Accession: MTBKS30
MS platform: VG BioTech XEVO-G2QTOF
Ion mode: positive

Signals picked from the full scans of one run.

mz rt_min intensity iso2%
290.851 0.81 4.1e2 -
169.086 5.86 6.7e2 -
1090.533 5.87 1.2e2 -
283.169 6.88 5.9e1 -
102.126 11.92 4.0e1 -
102.129 12.59 5.6e1 -
143.958 12.80 4.8e2 -
99.968 12.80 3.0e2 -
113.964 13.01 7.1e1 -
